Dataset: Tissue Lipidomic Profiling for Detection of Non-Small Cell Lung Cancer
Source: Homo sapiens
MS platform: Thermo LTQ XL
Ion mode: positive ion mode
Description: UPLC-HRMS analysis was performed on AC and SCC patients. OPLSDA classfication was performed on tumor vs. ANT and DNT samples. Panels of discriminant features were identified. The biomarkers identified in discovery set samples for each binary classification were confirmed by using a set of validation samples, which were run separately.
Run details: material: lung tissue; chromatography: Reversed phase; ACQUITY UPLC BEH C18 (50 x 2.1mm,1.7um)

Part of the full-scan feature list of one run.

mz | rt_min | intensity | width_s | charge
771.5159 | 5.36 | 4.3e6 | 16 | -
783.6322 | 5.36 | 4.2e6 | 15 | -
882.6004 | 5.36 | 2.9e6 | 14 | 1
811.6008 | 5.36 | 2.1e6 | 14 | -
280.2631 | 5.36 | 1.3e6 | 23 | -
284.3310 | 5.36 | 9.0e5 | 9 | -
816.5907 | 5.38 | 4.1e6 | 9 | 1
783.1736 | 5.38 | 1.9e6 | 14 | -
928.5881 | 5.38 | 1.4e6 | 26 | -
805.5539 | 5.39 | 7.6e6 | 20 | -
122.1257 | 5.39 | 1.4e6 | 49 | -
171.1489 | 5.39 | 9.8e5 | 25 | -
298.2739 | 5.39 | 7.2e5 | 18 | -
258.1310 | 5.39 | 5.8e5 | 7 | -
623.3846 | 5.41 | 2.0e6 | 8 | 1
310.3100 | 5.41 | 1.5e6 | 32 | -
771.5593 | 5.41 | 1.1e6 | 12 | -
551.4940 | 5.41 | 9.2e5 | 18 | -
810.5275 | 5.43 | 6.7e6 | 37 | 1
835.5325 | 5.43 | 4.9e6 | 26 | 1
636.4956 | 5.43 | 3.9e6 | 16 | 1
406.3289 | 5.43 | 3.6e6 | 29 | 1
714.5422 | 5.43 | 1.9e6 | 30 | 1
855.5677 | 5.43 | 1.3e6 | 18 | -
774.5635 | 5.43 | 1.1e6 | 10 | -
446.3706 | 5.43 | 1.0e6 | 27 | -
226.1799 | 5.43 | 1.0e6 | 26 | -
167.0126 | 5.43 | 1.0e6 | 38 | -
816.6354 | 5.43 | 9.2e5 | 6 | -
304.2999 | 5.43 | 4.8e5 | 9 | -
651.5347 | 5.45 | 1.8e6 | 30 | -
819.5121 | 5.45 | 9.8e5 | 10 | -
415.2109 | 5.45 | 8.1e5 | 30 | -
134.0712 | 5.45 | 5.0e5 | 9 | -
114.0915 | 5.47 | 1.4e6 | 37 | -
929.5944 | 5.47 | 7.9e5 | 8 | -
279.1587 | 5.47 | 7.6e5 | 22 | -
340.3483 | 5.47 | 7.4e5 | 12 | -
186.0436 | 5.47 | 6.0e5 | 8 | -
123.0917 | 5.47 | 5.0e5 | 8 | -
137.0456 | 5.47 | 4.7e5 | 9 | -
384.3467 | 5.49 | 7.8e6 | 34 | -
714.5060 | 5.49 | 6.8e6 | 31 | 1
797.5306 | 5.49 | 4.9e6 | 16 | 1
452.3212 | 5.49 | 4.4e6 | 34 | -
843.5898 | 5.49 | 1.1e6 | 10 | -
767.5301 | 5.49 | 1.0e6 | 12 | -
664.4568 | 5.49 | 7.8e5 | 11 | -
429.4047 | 5.49 | 7.2e5 | 14 | -
604.5278 | 5.49 | 5.8e5 | 10 | -
132.1018 | 5.49 | 5.4e5 | 8 | -
822.6007 | 5.51 | 4.4e6 | 15 | 1
607.3906 | 5.51 | 2.5e6 | 9 | 1
228.1956 | 5.51 | 1.7e6 | 32 | -
124.0870 | 5.51 | 1.7e6 | 39 | -
825.5637 | 5.51 | 9.1e5 | 13 | -
584.5606 | 5.54 | 4.3e6 | 19 | 1
760.5623 | 5.54 | 3.6e6 | 18 | -
389.3046 | 5.54 | 1.2e6 | 11 | -
443.4201 | 5.54 | 1.1e6 | 29 | -
624.4167 | 5.54 | 8.6e5 | 11 | -
756.9882 | 5.54 | 8.1e5 | 11 | -
428.3845 | 5.54 | 7.9e5 | 9 | -
362.3263 | 5.54 | 5.6e5 | 11 | -
861.5482 | 5.56 | 7.3e6 | 28 | 1
189.1355 | 5.56 | 2.8e6 | 15 | -
318.3000 | 5.56 | 1.8e6 | 34 | -
149.0232 | 5.56 | 1.2e6 | 29 | -
829.6771 | 5.56 | 8.4e5 | 15 | -
881.5863 | 5.56 | 7.9e5 | 12 | -
767.5455 | 5.56 | 7.0e5 | 9 | -
842.5879 | 5.58 | 2.2e6 | 18 | -
757.1235 | 5.58 | 1.6e6 | 18 | 1
794.5079 | 5.58 | 1.6e6 | 12 | -
144.9819 | 5.58 | 1.5e6 | 32 | -
453.3250 | 5.58 | 1.1e6 | 34 | -
391.2838 | 5.58 | 4.8e5 | 19 | -
385.2733 | 5.60 | 1.2e6 | 16 | -
1192.8018 | 5.60 | 1.1e6 | 7 | -
822.5308 | 5.60 | 1.1e6 | 9 | -
688.5238 | 5.60 | 7.7e5 | 15 | -
663.4530 | 5.62 | 1.7e6 | 34 | -
769.4990 | 5.62 | 1.6e6 | 18 | 1
270.3153 | 5.62 | 7.5e5 | 24 | -
586.4383 | 5.64 | 3.9e6 | 12 | 1
822.5264 | 5.64 | 9.0e5 | 24 | -
360.3618 | 5.64 | 4.9e5 | 13 | -
577.5093 | 5.66 | 6.3e6 | 20 | 1
828.5492 | 5.66 | 5.6e6 | 15 | 1
864.6226 | 5.66 | 1.4e6 | 14 | -
817.5927 | 5.66 | 1.0e6 | 15 | -
201.8901 | 5.66 | 9.0e5 | 11 | -
275.2577 | 5.66 | 7.2e5 | 29 | -
136.0214 | 5.66 | 6.5e5 | 17 | -
772.5258 | 5.69 | 5.9e6 | 18 | -
848.6150 | 5.69 | 4.6e6 | 12 | 1
430.3795 | 5.69 | 4.0e6 | 14 | 1
103.1120 | 5.69 | 3.5e6 | 65 | -
201.6392 | 5.69 | 1.8e6 | 15 | -
820.5843 | 5.69 | 1.7e6 | 14 | 1
